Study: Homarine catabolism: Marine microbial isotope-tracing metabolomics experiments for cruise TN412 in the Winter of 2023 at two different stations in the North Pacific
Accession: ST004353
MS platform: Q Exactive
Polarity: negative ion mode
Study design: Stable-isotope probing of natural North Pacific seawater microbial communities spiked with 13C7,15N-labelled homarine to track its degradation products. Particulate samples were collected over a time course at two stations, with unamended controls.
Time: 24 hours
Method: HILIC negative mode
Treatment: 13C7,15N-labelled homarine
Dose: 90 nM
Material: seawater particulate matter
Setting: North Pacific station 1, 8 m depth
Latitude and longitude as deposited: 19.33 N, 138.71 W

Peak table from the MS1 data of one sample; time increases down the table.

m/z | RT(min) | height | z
92.024 | 2.44 | 1.5e5 | -
120.056 | 2.44 | 1.3e5 | -
121.051 | 2.44 | 1.1e5 | -
130.040 | 2.44 | 9.7e4 | -
134.035 | 2.44 | 9.4e4 | -
82.029 | 2.44 | 9.4e4 | -
148.051 | 2.44 | 8.8e4 | -
145.051 | 2.44 | 8.8e4 | -
171.067 | 2.44 | 8.1e4 | -
150.066 | 2.44 | 7.3e4 | -
163.062 | 2.44 | 6.7e4 | -
107.024 | 2.44 | 5.1e4 | -
130.998 | 2.44 | 3.8e4 | -
96.008 | 2.44 | 3.6e4 | -
114.019 | 2.44 | 2.4e4 | -
227.202 | 2.45 | 2.8e4 | -
78.918 | 2.47 | 3.3e4 | -
221.155 | 2.47 | 3.1e4 | -
117.018 | 2.48 | 3.2e4 | -
238.128 | 2.50 | 2.2e4 | -
94.029 | 2.52 | 5.9e4 | -
187.061 | 2.53 | 2.7e4 | -
214.082 | 2.55 | 1.1e5 | -
90.970 | 2.55 | 5.0e4 | -
239.107 | 2.55 | 2.8e4 | -
82.040 | 2.56 | 1.9e5 | -
92.024 | 2.56 | 1.6e5 | -
272.019 | 2.56 | 6.6e4 | -
111.019 | 2.56 | 6.5e4 | -
194.906 | 2.56 | 4.0e4 | -
416.843 | 2.56 | 3.2e4 | -
239.140 | 2.58 | 7.5e4 | -
312.012 | 2.58 | 5.9e4 | -
334.897 | 2.58 | 5.2e4 | -
239.113 | 2.58 | 3.6e4 | -
222.970 | 2.58 | 3.4e4 | -
211.278 | 2.58 | 3.4e4 | -
101.023 | 2.59 | 3.3e4 | -
206.163 | 2.61 | 3.4e4 | -
209.045 | 2.62 | 7.2e4 | -
95.975 | 2.64 | 2.8e4 | -
377.984 | 2.65 | 3.4e4 | -
311.169 | 2.67 | 4.1e4 | -
96.976 | 2.67 | 3.5e4 | -
162.902 | 2.69 | 6.8e4 | -
265.130 | 2.69 | 3.7e4 | -
61.027 | 2.70 | 7.2e4 | -
164.899 | 2.70 | 3.9e4 | -
61.001 | 2.72 | 2.2e5 | -
239.107 | 2.72 | 3.2e4 | -
325.185 | 2.72 | 3.0e4 | -
182.931 | 2.73 | 3.5e4 | -
62.984 | 2.73 | 3.5e4 | -
150.067 | 2.75 | 5.2e4 | -
112.985 | 2.75 | 3.5e4 | -
96.008 | 2.75 | 3.1e4 | -
109.040 | 2.76 | 1.4e5 | -
107.035 | 2.76 | 1.3e5 | -
91.029 | 2.76 | 9.6e4 | -
65.013 | 2.76 | 8.1e4 | -
92.024 | 2.76 | 7.2e4 | -
82.029 | 2.76 | 4.9e4 | -
145.051 | 2.76 | 4.8e4 | -
123.055 | 2.76 | 4.7e4 | -
120.056 | 2.76 | 4.5e4 | -
136.051 | 2.76 | 4.2e4 | -
81.045 | 2.76 | 3.7e4 | -
95.024 | 2.76 | 3.1e4 | -
82.040 | 2.78 | 1.4e5 | -
68.013 | 2.78 | 8.4e4 | -
61.017 | 2.78 | 7.4e4 | -
129.055 | 2.78 | 2.6e4 | -
238.128 | 2.80 | 4.0e4 | -
212.131 | 2.81 | 4.1e4 | -
132.056 | 2.83 | 8.3e4 | -
130.040 | 2.83 | 3.3e4 | -
95.985 | 2.83 | 2.8e4 | -
61.026 | 2.86 | 7.1e4 | -
99.925 | 2.86 | 3.3e4 | -
116.933 | 2.90 | 8.2e4 | -
222.970 | 2.90 | 3.4e4 | -
101.023 | 2.90 | 3.0e4 | -
339.905 | 2.92 | 1.4e5 | -
109.010 | 2.92 | 4.3e4 | -
154.998 | 2.94 | 3.7e4 | -
160.949 | 2.94 | 3.2e4 | -
114.935 | 2.95 | 1.8e5 | -
283.629 | 2.95 | 3.6e4 | -
109.040 | 2.97 | 1.2e5 | -
82.040 | 2.97 | 9.6e4 | -
132.056 | 2.97 | 8.8e4 | -
61.004 | 2.97 | 6.1e4 | -
95.975 | 2.97 | 3.6e4 | -
134.035 | 2.97 | 3.3e4 | -
123.901 | 2.98 | 3.4e4 | -
78.918 | 2.98 | 2.8e4 | -
214.080 | 3.00 | 1.4e5 | -
156.996 | 3.00 | 2.8e4 | -
61.036 | 3.03 | 6.5e4 | -
61.006 | 3.03 | 6.0e4 | -
182.931 | 3.03 | 3.0e4 | -
350.871 | 3.06 | 4.5e4 | -
107.035 | 3.09 | 1.9e5 | -
152.986 | 3.09 | 3.5e4 | -
143.071 | 3.09 | 2.6e4 | -
212.132 | 3.11 | 4.0e4 | -
125.035 | 3.12 | 6.0e4 | -
377.983 | 3.12 | 3.8e4 | -
95.985 | 3.12 | 3.6e4 | -
101.023 | 3.14 | 4.0e4 | -
78.918 | 3.14 | 2.5e4 | -
61.036 | 3.15 | 5.6e4 | -
115.003 | 3.15 | 3.9e4 | -
228.070 | 3.15 | 3.4e4 | -
112.985 | 3.17 | 5.7e4 | -
95.975 | 3.18 | 4.3e4 | -
63.991 | 3.18 | 3.4e4 | -
91.021 | 3.21 | 1.8e5 | -
151.039 | 3.21 | 4.5e4 | -
144.975 | 3.21 | 4.0e4 | -
182.931 | 3.21 | 3.3e4 | -
325.185 | 3.23 | 3.7e4 | -
72.008 | 3.24 | 2.8e4 | -
249.047 | 3.24 | 2.2e4 | -
184.007 | 3.26 | 4.6e4 | -
170.996 | 3.26 | 4.6e4 | -
96.959 | 3.28 | 1.8e5 | -
143.071 | 3.28 | 3.6e4 | -
211.278 | 3.28 | 3.6e4 | -
99.925 | 3.28 | 3.4e4 | -
560.876 | 3.28 | 3.1e4 | -
300.980 | 3.29 | 8.8e4 | -
78.918 | 3.31 | 2.6e4 | -
215.010 | 3.32 | 2.6e4 | -
107.035 | 3.34 | 1.2e5 | -
82.040 | 3.34 | 7.3e4 | -
132.056 | 3.34 | 5.0e4 | -
82.029 | 3.34 | 4.7e4 | -
249.045 | 3.34 | 2.6e4 | -
123.055 | 3.34 | 2.5e4 | -
157.011 | 3.35 | 3.9e4 | -
206.163 | 3.35 | 2.3e4 | -
95.979 | 3.38 | 6.5e4 | -
239.107 | 3.38 | 2.9e4 | -
238.128 | 3.41 | 3.7e4 | -
101.982 | 3.43 | 6.9e4 | -
61.036 | 3.46 | 8.3e4 | -
272.019 | 3.46 | 4.6e4 | -
61.006 | 3.46 | 3.7e4 | -
117.055 | 3.46 | 2.7e4 | -
214.082 | 3.47 | 9.6e4 | -
71.013 | 3.47 | 3.8e4 | -
212.876 | 3.47 | 3.3e4 | -
209.045 | 3.49 | 8.6e4 | -
61.004 | 3.49 | 7.6e4 | -
127.003 | 3.49 | 4.9e4 | -
334.897 | 3.49 | 3.5e4 | -
61.010 | 3.50 | 3.7e4 | -
239.113 | 3.50 | 3.7e4 | -
87.008 | 3.50 | 3.5e4 | -
157.086 | 3.50 | 3.4e4 | -
248.900 | 3.52 | 2.9e4 | -
61.027 | 3.54 | 6.5e4 | -
249.047 | 3.54 | 2.9e4 | -
72.992 | 3.55 | 3.5e4 | -
211.278 | 3.55 | 2.9e4 | -
227.006 | 3.55 | 2.8e4 | -
222.970 | 3.58 | 3.5e4 | -
206.163 | 3.60 | 3.4e4 | -
239.107 | 3.60 | 3.0e4 | -
115.003 | 3.63 | 4.4e4 | -
90.970 | 3.63 | 3.3e4 | -
560.876 | 3.63 | 2.6e4 | -
311.169 | 3.64 | 5.0e4 | -
186.113 | 3.64 | 4.0e4 | -
134.894 | 3.64 | 3.0e4 | -
82.040 | 3.67 | 4.2e4 | -
99.044 | 3.69 | 2.6e4 | -
148.025 | 3.69 | 2.4e4 | -
300.980 | 3.71 | 4.6e4 | -
79.956 | 3.71 | 4.3e4 | -
222.970 | 3.71 | 4.1e4 | -
72.008 | 3.72 | 2.9e4 | -
129.055 | 3.74 | 6.4e4 | -
61.027 | 3.75 | 7.4e4 | -
80.916 | 3.75 | 4.1e4 | -
85.999 | 3.75 | 4.1e4 | -
71.013 | 3.77 | 4.7e4 | -
61.016 | 3.78 | 6.0e4 | -
171.102 | 3.78 | 3.5e4 | -
157.086 | 3.78 | 2.5e4 | -
239.107 | 3.80 | 3.1e4 | -
265.130 | 3.81 | 4.9e4 | -
227.003 | 3.81 | 3.3e4 | -
134.894 | 3.81 | 2.8e4 | -
357.062 | 3.83 | 5.5e4 | -
148.112 | 3.83 | 4.7e4 | -
138.941 | 3.83 | 3.6e4 | -
281.249 | 3.83 | 2.4e4 | -
160.949 | 3.83 | 2.1e4 | -
238.128 | 3.84 | 4.7e4 | -
61.010 | 3.84 | 4.6e4 | -
212.018 | 3.84 | 4.4e4 | -
114.935 | 3.86 | 1.1e5 | -
196.910 | 3.86 | 3.3e4 | -
78.918 | 3.88 | 2.5e4 | -
133.991 | 3.89 | 1.2e5 | -
227.202 | 3.89 | 3.5e4 | -
215.010 | 3.91 | 3.1e4 | -
248.899 | 3.91 | 2.7e4 | -
72.992 | 3.92 | 4.1e4 | -
96.008 | 3.92 | 3.1e4 | -
83.024 | 3.94 | 2.1e5 | -
107.035 | 3.94 | 1.5e5 | -
109.040 | 3.94 | 1.1e5 | -
132.056 | 3.94 | 5.9e4 | -
82.029 | 3.94 | 5.2e4 | -
123.055 | 3.94 | 4.2e4 | -
157.050 | 3.94 | 2.8e4 | -
95.985 | 3.95 | 3.7e4 | -
93.033 | 3.97 | 2.3e5 | -
212.132 | 3.98 | 4.1e4 | -
61.010 | 4.05 | 5.8e4 | -
61.002 | 4.06 | 2.1e5 | -
61.027 | 4.06 | 8.4e4 | -
178.027 | 4.06 | 5.0e4 | -
199.170 | 4.09 | 4.8e4 | -
99.925 | 4.09 | 2.5e4 | -
283.630 | 4.11 | 3.5e4 | -
310.878 | 4.12 | 3.4e4 | -
172.957 | 4.17 | 2.8e4 | -
114.935 | 4.22 | 1.1e5 | -
61.027 | 4.22 | 6.3e4 | -
136.990 | 4.23 | 4.9e4 | -
100.039 | 4.23 | 3.0e4 | -
99.044 | 4.23 | 2.6e4 | -
115.075 | 4.25 | 1.8e5 | -
157.086 | 4.25 | 3.8e4 | -
227.002 | 4.25 | 2.7e4 | -
182.931 | 4.25 | 2.2e4 | -
212.876 | 4.26 | 3.5e4 | -
79.956 | 4.26 | 3.4e4 | -
160.949 | 4.26 | 2.8e4 | -
148.112 | 4.28 | 5.7e4 | -
61.011 | 4.28 | 3.5e4 | -
211.278 | 4.28 | 3.3e4 | -
90.970 | 4.28 | 3.1e4 | -
83.024 | 4.29 | 2.0e5 | -
93.045 | 4.29 | 1.4e5 | -
82.040 | 4.29 | 5.5e4 | -
151.039 | 4.29 | 3.1e4 | -
61.027 | 4.31 | 7.0e4 | -
84.950 | 4.34 | 4.3e4 | -
107.035 | 4.36 | 1.1e5 | -
132.056 | 4.36 | 6.5e4 | -
173.045 | 4.36 | 5.5e4 | -
115.003 | 4.36 | 3.2e4 | -
137.035 | 4.39 | 2.1e5 | -
139.975 | 4.39 | 4.8e4 | -
90.970 | 4.42 | 3.0e4 | -
95.985 | 4.43 | 3.5e4 | -
71.013 | 4.45 | 4.9e4 | -
101.982 | 4.47 | 3.4e4 | -
294.904 | 4.47 | 3.2e4 | -
186.113 | 4.50 | 7.1e4 | -
178.027 | 4.50 | 2.8e4 | -
101.981 | 4.51 | 2.9e4 | -
61.004 | 4.54 | 6.9e4 | -
192.052 | 4.54 | 3.4e4 | -
212.134 | 4.56 | 3.7e4 | -
148.112 | 4.57 | 4.2e4 | -
325.185 | 4.57 | 3.6e4 | -
214.082 | 4.59 | 1.4e5 | -
132.056 | 4.59 | 5.1e4 | -
227.202 | 4.61 | 3.4e4 | -
473.283 | 4.62 | 5.2e4 | -
61.010 | 4.64 | 4.9e4 | -
160.972 | 4.64 | 4.7e4 | -
122.024 | 4.64 | 3.9e4 | -
227.001 | 4.64 | 3.0e4 | -
115.003 | 4.65 | 3.1e4 | -
249.046 | 4.67 | 3.1e4 | -
90.970 | 4.67 | 2.7e4 | -
95.975 | 4.68 | 4.0e4 | -
239.113 | 4.68 | 3.9e4 | -
80.916 | 4.70 | 4.0e4 | -
206.163 | 4.70 | 3.3e4 | -
249.098 | 4.72 | 2.9e4 | -
300.980 | 4.75 | 2.8e4 | -
165.040 | 4.76 | 3.1e4 | -
84.950 | 4.79 | 1.4e5 | -
61.010 | 4.79 | 5.5e4 | -
114.935 | 4.81 | 9.7e4 | -
115.003 | 4.81 | 4.4e4 | -
167.931 | 4.82 | 4.5e4 | -
200.002 | 4.82 | 3.4e4 | -
93.033 | 4.86 | 1.9e5 | -
355.188 | 4.86 | 2.5e4 | -
61.027 | 4.89 | 7.7e4 | -
221.155 | 4.89 | 5.2e4 | -
79.956 | 4.89 | 4.1e4 | -
239.107 | 4.89 | 2.8e4 | -
103.039 | 4.90 | 1.2e5 | -
146.024 | 4.90 | 4.5e4 | -
211.278 | 4.90 | 2.6e4 | -
122.024 | 4.92 | 3.8e4 | -
325.185 | 4.93 | 4.1e4 | -
91.021 | 4.96 | 1.6e5 | -
61.011 | 4.96 | 5.1e4 | -
115.075 | 4.98 | 1.7e5 | -
61.017 | 4.99 | 8.7e4 | -
312.012 | 4.99 | 5.2e4 | -
227.202 | 4.99 | 3.1e4 | -
310.878 | 4.99 | 2.9e4 | -
155.001 | 5.01 | 1.1e5 | -
61.027 | 5.01 | 7.1e4 | -
300.980 | 5.04 | 4.4e4 | -
80.916 | 5.04 | 3.7e4 | -
76.969 | 5.12 | 2.2e5 | -
148.025 | 5.12 | 2.9e4 | -
101.023 | 5.13 | 2.6e4 | -
294.904 | 5.15 | 4.4e4 | -
93.033 | 5.17 | 2.3e5 | -
250.036 | 5.17 | 3.5e4 | -
92.024 | 5.18 | 7.0e4 | -
79.956 | 5.18 | 3.7e4 | -
109.040 | 5.20 | 1.8e5 | -
107.035 | 5.20 | 1.7e5 | -
91.029 | 5.20 | 9.7e4 | -
82.040 | 5.20 | 8.4e4 | -
132.056 | 5.20 | 7.1e4 | -
123.055 | 5.20 | 4.4e4 | -
63.991 | 5.20 | 4.1e4 | -
239.107 | 5.20 | 2.6e4 | -
61.036 | 5.21 | 8.2e4 | -
212.017 | 5.21 | 5.0e4 | -
61.009 | 5.21 | 4.7e4 | -
72.008 | 5.21 | 3.8e4 | -
248.901 | 5.21 | 3.8e4 | -
212.134 | 5.21 | 3.3e4 | -
235.121 | 5.23 | 9.9e4 | -
311.169 | 5.24 | 4.8e4 | -
283.630 | 5.24 | 4.3e4 | -
211.278 | 5.26 | 3.6e4 | -
138.940 | 5.26 | 3.0e4 | -
103.039 | 5.27 | 1.3e5 | -
194.906 | 5.27 | 4.6e4 | -
112.998 | 5.27 | 3.7e4 | -
212.876 | 5.29 | 4.0e4 | -
272.019 | 5.29 | 3.7e4 | -
71.013 | 5.30 | 5.8e4 | -
135.044 | 5.30 | 2.4e4 | -
61.010 | 5.32 | 4.3e4 | -
61.037 | 5.33 | 3.9e4 | -
157.011 | 5.33 | 3.9e4 | -
87.008 | 5.35 | 7.4e4 | -
170.996 | 5.35 | 5.2e4 | -
95.975 | 5.35 | 3.7e4 | -
226.996 | 5.35 | 3.2e4 | -
167.053 | 5.35 | 2.6e4 | -
74.990 | 5.36 | 6.7e4 | -
146.024 | 5.36 | 5.7e4 | -
82.029 | 5.40 | 5.0e4 | -
141.001 | 5.41 | 9.8e4 | -
114.935 | 5.41 | 9.5e4 | -
139.006 | 5.41 | 4.2e4 | -
103.998 | 5.43 | 7.0e4 | -
272.019 | 5.44 | 4.6e4 | -
294.904 | 5.44 | 2.8e4 | -
221.155 | 5.46 | 5.0e4 | -
211.278 | 5.46 | 4.1e4 | -
194.906 | 5.46 | 3.9e4 | -
250.037 | 5.46 | 3.3e4 | -
214.081 | 5.47 | 1.5e5 | -
151.039 | 5.47 | 3.9e4 | -
95.985 | 5.47 | 3.9e4 | -
239.107 | 5.47 | 3.5e4 | -
115.039 | 5.49 | 1.3e5 | -
114.935 | 5.49 | 1.0e5 | -
61.010 | 5.50 | 4.7e4 | -
310.878 | 5.50 | 3.2e4 | -
148.112 | 5.53 | 4.4e4 | -
144.975 | 5.53 | 3.6e4 | -
79.956 | 5.56 | 4.0e4 | -
212.876 | 5.58 | 3.7e4 | -
101.980 | 5.58 | 3.5e4 | -
281.249 | 5.58 | 3.4e4 | -
182.931 | 5.59 | 2.7e4 | -
114.935 | 5.61 | 1.0e5 | -
101.023 | 5.61 | 3.7e4 | -
215.009 | 5.62 | 3.1e4 | -
93.033 | 5.64 | 2.1e5 | -
207.066 | 5.64 | 1.2e5 | -
115.003 | 5.65 | 3.4e4 | -
138.941 | 5.65 | 3.4e4 | -
310.878 | 5.69 | 3.8e4 | -
283.630 | 5.72 | 4.2e4 | -
221.155 | 5.73 | 5.1e4 | -
71.013 | 5.73 | 3.2e4 | -
72.992 | 5.75 | 5.3e4 | -
